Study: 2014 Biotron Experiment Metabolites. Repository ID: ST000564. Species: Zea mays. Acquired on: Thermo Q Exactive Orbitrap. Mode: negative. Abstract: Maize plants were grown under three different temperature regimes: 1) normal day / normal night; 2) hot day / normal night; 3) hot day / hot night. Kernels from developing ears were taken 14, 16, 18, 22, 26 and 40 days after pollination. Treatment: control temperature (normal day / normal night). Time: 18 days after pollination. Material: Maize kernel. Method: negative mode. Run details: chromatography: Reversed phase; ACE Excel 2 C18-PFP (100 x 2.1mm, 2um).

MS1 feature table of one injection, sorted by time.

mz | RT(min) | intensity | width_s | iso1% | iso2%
372.8328 | 0.74 | 8.7e4 | 2 | - | -
692.6638 | 0.74 | 8.1e4 | 2 | - | -
562.8785 | 0.74 | 7.0e4 | 2 | - | -
540.7559 | 0.74 | 7.0e4 | 1 | - | -
248.9051 | 0.74 | 6.9e4 | 3 | - | -
684.7962 | 0.74 | 6.4e4 | 2 | - | -
774.6238 | 0.74 | 6.4e4 | 1 | - | -
590.7289 | 0.74 | 6.0e4 | 1 | - | -
416.8413 | 0.74 | 6.0e4 | 2 | - | -
288.8722 | 0.74 | 6.0e4 | 2 | - | -
624.7183 | 0.74 | 5.7e4 | 2 | - | -
390.8067 | 0.74 | 4.7e4 | 1 | - | -
726.6498 | 0.74 | 4.4e4 | 1 | - | -
354.8611 | 0.74 | 4.0e4 | 2 | - | -
438.7811 | 0.74 | 3.6e5 | 2 | - | -
78.9585 | 0.74 | 3.4e5 | 1 | - | -
355.9191 | 0.74 | 1.7e5 | 2 | - | -
484.7863 | 0.74 | 1.5e5 | 2 | - | -
354.8197 | 0.74 | 1.5e5 | 2 | - | -
370.8155 | 0.74 | 1.2e5 | 2 | - | -
318.8616 | 0.74 | 9.6e4 | 2 | - | -
524.7412 | 0.74 | 9.4e4 | 2 | - | -
356.0862 | 0.74 | 9.2e4 | 3 | - | -
372.8124 | 0.74 | 8.8e4 | 1 | - | -
384.8505 | 0.74 | 8.5e4 | 2 | - | -
422.8064 | 0.74 | 8.0e4 | 1 | - | -
298.8530 | 0.74 | 7.9e4 | 2 | - | -
456.7957 | 0.74 | 7.8e4 | 1 | - | -
608.7028 | 0.74 | 7.7e4 | 1 | - | -
506.7680 | 0.74 | 7.6e4 | 3 | - | -
574.7137 | 0.74 | 7.5e4 | 1 | - | -
523.8420 | 0.74 | 6.5e4 | 2 | - | -
658.6742 | 0.74 | 5.9e4 | 1 | - | -
398.9049 | 0.74 | 5.5e4 | 2 | - | -
544.7021 | 0.74 | 4.6e4 | 1 | - | -
440.0473 | 0.74 | 4.1e4 | 2 | - | -
308.8821 | 0.74 | 3.5e4 | 1 | - | -
238.0236 | 0.75 | 3.7e5 | 2 | - | -
120.9277 | 0.75 | 2.9e5 | 2 | - | -
251.0769 | 0.75 | 2.2e5 | 2 | - | -
286.8530 | 0.75 | 2.2e5 | 2 | - | -
382.9293 | 0.75 | 1.9e5 | 2 | - | -
271.9578 | 0.75 | 1.5e5 | 2 | - | -
407.8899 | 0.75 | 1.3e5 | 1 | - | -
288.8505 | 0.75 | 1.3e5 | 2 | - | -
300.8899 | 0.75 | 1.2e5 | 2 | - | -
439.8808 | 0.75 | 1.1e5 | 2 | - | -
338.8250 | 0.75 | 1.1e5 | 1 | - | -
452.7968 | 0.75 | 1.1e5 | 2 | - | -
376.7804 | 0.75 | 1.0e5 | 1 | - | -
202.8922 | 0.75 | 1.0e5 | 2 | - | -
254.9677 | 0.75 | 9.8e4 | 2 | - | -
490.7543 | 0.75 | 9.6e4 | 1 | - | -
314.9441 | 0.75 | 8.3e4 | 2 | - | -
516.8733 | 0.75 | 7.5e4 | 1 | - | -
292.8195 | 0.75 | 7.3e4 | 2 | - | -
460.7421 | 0.75 | 7.2e4 | 1 | - | -
340.8222 | 0.75 | 6.5e4 | 1 | - | -
550.8575 | 0.75 | 5.9e4 | 2 | - | -
204.8891 | 0.75 | 5.3e4 | 1 | - | -
529.8066 | 0.75 | 5.2e4 | 1 | - | -
454.7755 | 0.75 | 4.7e4 | 1 | - | -
338.8455 | 0.75 | 4.1e4 | 2 | - | -
274.0445 | 0.75 | 3.7e5 | 2 | - | -
247.0335 | 0.75 | 3.5e5 | 1 | - | -
199.0332 | 0.75 | 2.9e5 | 2 | - | -
337.9086 | 0.75 | 2.8e5 | 2 | - | -
389.8797 | 0.75 | 2.0e5 | 2 | - | -
177.9677 | 0.75 | 1.7e5 | 2 | - | -
350.9404 | 0.75 | 1.6e5 | 2 | - | -
478.9162 | 0.75 | 1.5e5 | 3 | - | -
298.9683 | 0.75 | 1.5e5 | 2 | - | -
341.0272 | 0.75 | 1.4e5 | 1 | - | -
323.9290 | 0.75 | 1.3e5 | 2 | - | -
434.9007 | 0.75 | 1.3e5 | 2 | - | -
421.8700 | 0.75 | 1.3e5 | 1 | - | -
254.8634 | 0.75 | 1.2e5 | 2 | - | -
102.9564 | 0.75 | 1.1e5 | 2 | - | -
98.9735 | 0.75 | 1.0e5 | 4 | - | -
473.8412 | 0.75 | 1.0e5 | 2 | - | -
222.0497 | 0.75 | 9.5e4 | 2 | - | -
327.0092 | 0.75 | 9.5e4 | 5 | - | -
486.8739 | 0.75 | 8.9e4 | 1 | - | -
390.7958 | 0.75 | 8.5e4 | 1 | - | -
179.9649 | 0.75 | 7.6e4 | 1 | - | -
468.8882 | 0.75 | 7.1e4 | 3 | - | -
289.9947 | 0.75 | 6.8e4 | 1 | - | -
169.9858 | 0.75 | 6.7e4 | 1 | - | -
343.8747 | 0.75 | 6.6e4 | 1 | - | -
162.9204 | 0.75 | 6.3e4 | 3 | - | -
256.8607 | 0.75 | 6.3e4 | 2 | - | -
137.0354 | 0.75 | 6.1e4 | 2 | - | -
375.9007 | 0.75 | 5.4e4 | 1 | - | -
234.9063 | 0.75 | 3.8e4 | 2 | - | -
288.0603 | 0.76 | 3.1e5 | 2 | - | -
172.8992 | 0.76 | 2.6e5 | 3 | - | -
204.9783 | 0.76 | 2.1e5 | 2 | - | -
309.0366 | 0.76 | 1.9e5 | 3 | - | -
275.0282 | 0.76 | 1.8e5 | 2 | - | -
306.8347 | 0.76 | 1.5e5 | 2 | - | -
301.0559 | 0.76 | 1.4e5 | 1 | - | -
168.0775 | 0.76 | 1.3e5 | 2 | - | -
402.9118 | 0.76 | 1.2e5 | 2 | - | -
339.9946 | 0.76 | 1.2e5 | 2 | - | -
396.9443 | 0.76 | 1.1e5 | 1 | - | -
392.9979 | 0.76 | 8.3e4 | 1 | - | -
321.9340 | 0.76 | 7.9e4 | 1 | - | -
134.9432 | 0.76 | 7.0e4 | 3 | - | -
405.8943 | 0.76 | 6.9e4 | 2 | - | -
245.9156 | 0.76 | 6.9e4 | 1 | - | -
108.9017 | 0.76 | 6.5e4 | 2 | - | -
110.8987 | 0.76 | 6.5e4 | 2 | - | -
72.0083 | 0.76 | 5.8e4 | 2 | - | -
206.9759 | 0.76 | 5.7e4 | 2 | - | -
308.8318 | 0.76 | 5.1e4 | 2 | - | -
142.9749 | 0.77 | 4.2e5 | 5 | - | -
186.9647 | 0.77 | 3.8e5 | 3 | - | -
318.1301 | 0.77 | 3.2e5 | 4 | - | -
259.9811 | 0.77 | 3.1e5 | 2 | - | -
224.9206 | 0.77 | 3.0e5 | 3 | - | -
302.0391 | 0.77 | 2.7e5 | 2 | - | -
237.9732 | 0.77 | 1.7e5 | 3 | - | -
441.8524 | 0.77 | 1.4e5 | 2 | - | -
92.0066 | 0.77 | 1.4e5 | 42 | - | -
243.9186 | 0.77 | 1.2e5 | 2 | - | -
386.9735 | 0.77 | 1.1e5 | 3 | - | -
378.9348 | 0.77 | 9.3e4 | 2 | - | -
297.0103 | 0.77 | 9.1e4 | 2 | - | -
307.9161 | 0.77 | 9.1e4 | 1 | - | -
198.0170 | 0.77 | 8.7e4 | 5 | - | -
95.0246 | 0.77 | 8.7e4 | 2 | - | -
349.0170 | 0.77 | 8.2e4 | 2 | - | -
360.8530 | 0.77 | 7.8e4 | 3 | - | -
251.0049 | 0.77 | 7.4e4 | 2 | - | -
476.9116 | 0.77 | 5.8e4 | 1 | - | -
416.1067 | 0.77 | 5.7e4 | 3 | - | -
501.8716 | 0.77 | 5.2e4 | 1 | - | -
364.9443 | 0.77 | 5.0e4 | 2 | - | -
271.0810 | 0.77 | 3.4e5 | 2 | - | -
365.9399 | 0.77 | 3.4e5 | 2 | - | -
430.0153 | 0.77 | 3.2e5 | 2 | - | -
222.0615 | 0.77 | 3.1e5 | 4 | - | -
295.0639 | 0.77 | 3.0e5 | 3 | - | -
74.0241 | 0.77 | 3.0e5 | 4 | - | -
332.9545 | 0.77 | 2.3e5 | 2 | - | -
108.0122 | 0.77 | 2.1e5 | 2 | - | -
336.1407 | 0.77 | 1.8e5 | 2 | - | -
290.0908 | 0.77 | 1.8e5 | 2 | - | -
234.8999 | 0.77 | 1.8e5 | 3 | - | -
340.9793 | 0.77 | 1.8e5 | 2 | - | -
352.8611 | 0.77 | 1.8e5 | 3 | - | -
268.9832 | 0.77 | 1.7e5 | 3 | - | -
287.0491 | 0.77 | 1.7e5 | 2 | - | -
289.9444 | 0.77 | 1.6e5 | 2 | - | -
148.0615 | 0.77 | 1.5e5 | 3 | - | -
209.0806 | 0.77 | 1.3e5 | 2 | - | -
387.9210 | 0.77 | 1.2e5 | 3 | - | -
489.9431 | 0.77 | 1.2e5 | 2 | - | -
504.7677 | 0.77 | 1.1e5 | 3 | - | -
448.9168 | 0.77 | 1.1e5 | 2 | - | -
341.8950 | 0.77 | 1.0e5 | 2 | - | -
124.0073 | 0.77 | 9.8e4 | 3 | - | -
140.0117 | 0.77 | 9.0e4 | 4 | - | -
162.9824 | 0.77 | 4.7e4 | 2 | - | -
205.9623 | 0.78 | 4.1e5 | 3 | 25 | 34
354.0111 | 0.78 | 3.5e5 | 2 | - | -
289.0326 | 0.78 | 2.9e5 | 4 | - | -
357.0700 | 0.78 | 2.5e5 | 3 | - | -
530.8872 | 0.78 | 2.4e5 | 3 | - | -
214.0486 | 0.78 | 2.2e5 | 2 | - | -
220.9911 | 0.78 | 2.1e5 | 2 | - | -
392.0592 | 0.78 | 1.8e5 | 2 | - | -
292.9231 | 0.78 | 1.7e5 | 2 | - | -
354.9270 | 0.78 | 1.7e5 | 2 | - | -
306.9386 | 0.78 | 1.5e5 | 3 | - | -
282.9622 | 0.78 | 1.5e5 | 3 | - | -
407.0138 | 0.78 | 1.5e5 | 2 | - | -
154.9281 | 0.78 | 1.5e5 | 3 | - | -
519.0508 | 0.78 | 1.5e5 | 2 | - | -
161.0567 | 0.78 | 1.3e5 | 2 | - | -
374.1300 | 0.78 | 1.1e5 | 2 | - | -
539.8277 | 0.78 | 1.1e5 | 2 | - | -
368.8249 | 0.78 | 1.0e5 | 3 | - | -
565.9474 | 0.78 | 1.0e5 | 2 | - | -
467.9718 | 0.78 | 9.6e4 | 2 | - | -
451.0028 | 0.78 | 4.2e4 | 1 | - | -
277.0693 | 0.78 | 2.9e5 | 2 | - | -
315.0714 | 0.78 | 2.7e5 | 3 | - | -
222.9413 | 0.78 | 2.6e5 | 3 | - | -
291.1304 | 0.78 | 2.5e5 | 2 | - | -
273.0125 | 0.78 | 2.0e5 | 3 | - | -
451.9871 | 0.78 | 1.8e5 | 2 | - | -
400.9530 | 0.78 | 1.2e5 | 3 | - | -
428.8555 | 0.78 | 1.1e5 | 2 | - | -
415.1562 | 0.78 | 1.1e5 | 2 | - | -
208.9620 | 0.78 | 1.0e5 | 2 | - | -
364.9558 | 0.79 | 3.9e5 | 3 | - | -
465.0195 | 0.79 | 3.2e5 | 2 | - | -
168.9906 | 0.79 | 2.9e5 | 4 | - | -
492.9314 | 0.79 | 2.9e5 | 3 | - | -
357.1511 | 0.79 | 2.7e5 | 2 | - | -
247.0589 | 0.79 | 2.7e5 | 2 | - | -
387.1612 | 0.79 | 2.7e5 | 2 | - | -
312.9838 | 0.79 | 2.7e5 | 3 | - | -
443.0466 | 0.79 | 2.6e5 | 2 | - | -
280.0347 | 0.79 | 2.4e5 | 2 | - | -
348.9813 | 0.79 | 2.3e5 | 2 | - | -
241.0113 | 0.79 | 2.1e5 | 3 | - | -
275.0539 | 0.79 | 2.0e5 | 3 | - | -
413.0480 | 0.79 | 2.0e5 | 2 | - | -
402.1245 | 0.79 | 1.9e5 | 2 | - | -
282.9927 | 0.79 | 1.8e5 | 3 | - | -
385.1460 | 0.79 | 1.8e5 | 2 | - | -
302.0754 | 0.79 | 1.8e5 | 2 | - | -
363.0096 | 0.79 | 1.7e5 | 2 | - | -
367.0646 | 0.79 | 1.7e5 | 3 | - | -
203.0204 | 0.79 | 1.7e5 | 2 | - | -
253.9833 | 0.79 | 1.6e5 | 2 | - | -
358.8733 | 0.79 | 1.5e5 | 3 | - | -
578.9790 | 0.79 | 1.4e5 | 2 | - | -
455.0465 | 0.79 | 1.4e5 | 3 | - | -
417.0905 | 0.79 | 1.4e5 | 1 | - | -
181.3244 | 0.79 | 1.3e5 | 2 | - | -
109.0406 | 0.79 | 7.8e4 | 2 | - | -
500.8893 | 0.79 | 7.2e4 | 2 | - | -
557.0066 | 0.79 | 7.2e4 | 5 | - | -
178.0720 | 0.79 | 7.0e4 | 3 | - | -
369.0580 | 0.79 | 5.6e4 | 2 | - | -
253.0564 | 0.79 | 3.4e5 | 3 | - | -
202.0120 | 0.79 | 3.0e5 | 4 | - | -
162.0408 | 0.79 | 2.9e5 | 4 | - | -
320.9177 | 0.79 | 2.8e5 | 2 | - | -
405.0197 | 0.79 | 2.3e5 | 2 | - | -
168.0429 | 0.79 | 2.1e5 | 3 | - | -
412.9651 | 0.79 | 2.0e5 | 2 | - | -
466.8126 | 0.79 | 1.9e5 | 3 | - | -
200.0176 | 0.79 | 1.7e5 | 3 | - | -
314.9052 | 0.79 | 1.6e5 | 3 | - | -
305.0640 | 0.79 | 1.6e5 | 3 | - | -
311.0381 | 0.79 | 1.4e5 | 3 | - | -
360.9943 | 0.79 | 7.6e4 | 3 | - | -
175.0245 | 0.79 | 6.8e4 | 2 | - | -
125.0356 | 0.79 | 5.9e4 | 3 | - | -
275.0173 | 0.80 | 4.1e5 | 3 | - | -
269.0874 | 0.80 | 4.0e5 | 3 | - | -
421.0749 | 0.80 | 3.4e5 | 4 | - | -
78.9578 | 0.80 | 2.9e5 | 3 | - | -
163.0610 | 0.80 | 2.5e5 | 2 | - | -
333.0592 | 0.80 | 2.5e5 | 3 | - | -
261.0379 | 0.80 | 1.6e5 | 4 | - | -
182.0791 | 0.80 | 8.5e4 | 2 | - | -
254.0703 | 0.80 | 6.8e4 | 1 | - | -
288.0756 | 0.80 | 5.5e4 | 2 | - | -
368.0259 | 0.80 | 3.7e5 | 3 | - | -
129.0388 | 0.80 | 3.0e5 | 1 | - | -
176.0563 | 0.80 | 2.8e5 | 3 | - | -
401.9372 | 0.80 | 1.9e5 | 2 | - | -
178.0480 | 0.80 | 1.5e5 | 3 | - | -
352.0521 | 0.80 | 1.4e5 | 3 | - | -
309.0225 | 0.80 | 6.8e4 | 3 | - | -
180.8174 | 0.80 | 6.8e4 | 2 | - | -
319.9339 | 0.81 | 4.1e5 | 3 | - | -
314.0965 | 0.81 | 3.4e5 | 3 | - | -
291.0481 | 0.81 | 2.8e5 | 3 | - | -
429.1412 | 0.81 | 2.7e5 | 2 | - | -
399.1313 | 0.81 | 2.5e5 | 2 | - | -
207.0679 | 0.81 | 2.3e5 | 2 | - | -
379.9547 | 0.81 | 2.3e5 | 3 | - | -
124.9914 | 0.81 | 2.2e5 | 2 | - | -
378.9805 | 0.81 | 1.8e5 | 3 | - | -
95.0134 | 0.81 | 1.5e5 | 3 | - | -
221.9752 | 0.81 | 1.4e5 | 3 | - | -
403.0046 | 0.81 | 1.2e5 | 2 | - | -
277.9913 | 0.81 | 8.7e4 | 5 | - | -
152.9958 | 0.81 | 8.1e4 | 1 | - | -
431.1576 | 0.81 | 8.0e4 | 4 | - | -
239.0773 | 0.81 | 4.2e5 | 4 | - | -
417.9114 | 0.81 | 4.0e5 | 2 | - | -
300.0488 | 0.81 | 3.5e5 | 3 | - | -
125.0243 | 0.81 | 3.5e5 | 4 | - | -
191.0195 | 0.81 | 3.4e5 | 3 | - | -
116.9828 | 0.81 | 3.3e5 | 4 | - | -
301.0645 | 0.81 | 2.8e5 | 3 | - | -
303.9600 | 0.81 | 2.8e5 | 3 | - | -
384.1192 | 0.81 | 2.3e5 | 1 | - | -
167.0559 | 0.81 | 2.2e5 | 2 | - | -
406.9655 | 0.81 | 2.1e5 | 3 | - | -
338.9880 | 0.81 | 1.9e5 | 6 | - | -
199.0012 | 0.81 | 1.9e5 | 2 | - | -
75.0080 | 0.81 | 1.8e5 | 2 | - | -
451.0135 | 0.81 | 1.7e5 | 1 | - | -
250.0930 | 0.81 | 1.6e5 | 2 | - | -
382.1031 | 0.81 | 1.5e5 | 2 | - | -
247.0482 | 0.81 | 1.4e5 | 2 | - | -
488.9692 | 0.81 | 1.4e5 | 2 | - | -
319.9249 | 0.81 | 1.3e5 | 3 | - | -
413.1100 | 0.81 | 8.2e4 | 2 | - | -
107.0346 | 0.81 | 7.3e4 | 2 | - | -
134.0348 | 0.82 | 4.1e5 | 3 | - | -
416.1409 | 0.82 | 4.0e5 | 3 | - | -
242.0517 | 0.82 | 3.5e5 | 3 | - | -
444.0315 | 0.82 | 3.4e5 | 3 | - | -
184.0016 | 0.82 | 3.0e5 | 3 | - | -
504.9433 | 0.82 | 2.8e5 | 2 | - | -
345.1032 | 0.82 | 2.8e5 | 3 | - | -
390.9923 | 0.82 | 2.7e5 | 2 | - | -
159.0297 | 0.82 | 2.3e5 | 5 | - | -
85.0289 | 0.82 | 2.2e5 | 3 | - | -
356.1197 | 0.82 | 2.1e5 | 2 | - | -
386.1301 | 0.82 | 2.0e5 | 3 | - | -
275.1245 | 0.82 | 1.8e5 | 2 | - | -
276.0408 | 0.82 | 1.6e5 | 2 | - | -
205.0521 | 0.82 | 1.6e5 | 2 | - | -
337.0632 | 0.82 | 6.1e4 | 1 | - | -
423.0908 | 0.82 | 5.9e4 | 2 | - | -
545.0073 | 0.82 | 4.1e5 | 3 | - | -
214.0205 | 0.82 | 2.2e5 | 3 | - | -
219.0616 | 0.82 | 1.7e5 | 2 | - | -
427.1260 | 0.82 | 1.3e5 | 2 | - | -
501.1631 | 0.82 | 5.2e4 | 2 | - | -
323.0787 | 0.83 | 3.3e5 | 2 | - | -
168.0276 | 0.83 | 3.1e5 | 3 | - | -
571.1283 | 0.83 | 3.1e5 | 2 | - | -
180.9213 | 0.83 | 2.5e5 | 3 | - | -
133.0143 | 0.83 | 2.2e5 | 5 | - | -
208.0542 | 0.83 | 1.8e5 | 5 | - | -
116.9284 | 0.83 | 1.2e5 | 5 | - | -
719.0712 | 0.83 | 1.1e5 | 1 | - | -
535.0465 | 0.83 | 1.1e5 | 2 | - | -
397.1155 | 0.83 | 1.1e5 | 3 | - | -
279.0384 | 0.83 | 1.0e5 | 2 | - | -
314.0842 | 0.83 | 5.5e4 | 2 | - | -
303.9513 | 0.83 | 5.4e4 | 2 | - | -
493.0364 | 0.83 | 3.7e5 | 3 | - | -
379.1006 | 0.83 | 3.3e5 | 2 | - | -
325.0945 | 0.83 | 3.2e5 | 2 | - | -
273.9970 | 0.83 | 2.9e5 | 3 | - | -
632.0398 | 0.83 | 2.5e5 | 3 | - | -
147.0299 | 0.83 | 2.4e5 | 5 | - | -
486.1939 | 0.83 | 2.2e5 | 2 | - | -
302.1009 | 0.83 | 2.1e5 | 3 | - | -
528.1325 | 0.83 | 2.1e5 | 2 | - | -
476.1610 | 0.83 | 2.0e5 | 2 | - | -
443.1519 | 0.83 | 2.0e5 | 3 | - | -
374.0931 | 0.83 | 1.5e5 | 2 | - | -
189.0516 | 0.83 | 1.4e5 | 2 | - | -
616.0636 | 0.83 | 1.4e5 | 1 | - | -
477.0620 | 0.83 | 1.3e5 | 1 | - | -
171.0410 | 0.83 | 1.3e5 | 1 | - | -
236.0150 | 0.83 | 1.1e5 | 1 | - | -
131.0826 | 0.84 | 3.1e5 | 2 | - | -
315.0926 | 0.84 | 2.9e5 | 2 | - | -
117.0193 | 0.84 | 2.4e5 | 3 | - | -
307.1146 | 0.84 | 2.1e5 | 3 | - | -
580.0676 | 0.84 | 2.0e5 | 1 | - | -
317.1086 | 0.84 | 1.9e5 | 2 | - | -
115.0400 | 0.84 | 1.8e5 | 4 | - | -
272.0650 | 0.84 | 1.6e5 | 2 | - | -
164.0386 | 0.84 | 1.4e5 | 2 | - | -
339.0204 | 0.84 | 9.9e4 | 3 | - | -
529.0337 | 0.84 | 9.0e4 | 2 | - | -
564.0935 | 0.84 | 8.8e4 | 1 | - | -
269.9610 | 0.84 | 8.4e4 | 1 | - | -
105.0384 | 0.84 | 4.2e4 | 2 | - | -
174.9558 | 0.84 | 2.8e5 | 2 | - | -
425.0913 | 0.84 | 2.8e5 | 2 | - | -
268.0859 | 0.84 | 2.2e5 | 2 | - | -
126.9439 | 0.84 | 2.1e5 | 3 | - | -
200.9650 | 0.84 | 1.6e5 | 2 | - | -
433.1194 | 0.84 | 1.5e5 | 2 | - | -
354.1520 | 0.84 | 1.5e5 | 1 | - | -
211.0013 | 0.84 | 1.4e5 | 2 | - | -
212.9206 | 0.84 | 1.4e5 | 2 | - | -
204.0041 | 0.84 | 1.3e5 | 3 | - | -
162.0769 | 0.84 | 1.3e5 | 2 | - | -
356.1673 | 0.84 | 1.1e5 | 1 | - | -
339.1104 | 0.84 | 1.0e5 | 2 | - | -
344.1017 | 0.84 | 9.1e4 | 1 | - | -
162.9821 | 0.84 | 6.8e4 | 2 | - | -
130.0510 | 0.84 | 6.8e4 | 2 | - | -
286.1138 | 0.85 | 4.0e5 | 2 | - | -
187.1199 | 0.85 | 3.9e5 | 1 | - | -
293.0488 | 0.85 | 3.8e5 | 1 | - | -
132.0666 | 0.85 | 3.4e5 | 3 | - | -
295.0637 | 0.85 | 2.5e5 | 2 | - | -
579.0258 | 0.85 | 1.3e5 | 1 | - | -
313.1138 | 0.85 | 1.1e5 | 2 | - | -
172.9491 | 0.85 | 1.1e5 | 2 | - | -
238.8915 | 0.85 | 1.1e5 | 4 | - | -
144.0668 | 0.85 | 1.1e5 | 1 | - | -
197.0217 | 0.85 | 1.1e5 | 3 | - | -
282.0648 | 0.85 | 1.0e5 | 1 | - | -
163.0496 | 0.85 | 8.7e4 | 2 | - | -
266.0881 | 0.85 | 8.1e4 | 2 | - | -
327.0927 | 0.85 | 6.5e4 | 3 | - | -
329.1082 | 0.85 | 4.1e5 | 1 | - | -
176.0562 | 0.85 | 2.9e5 | 2 | - | -
359.1193 | 0.85 | 2.8e5 | 3 | - | -
260.0885 | 0.85 | 1.5e5 | 3 | - | -
202.0718 | 0.85 | 8.6e4 | 3 | - | -
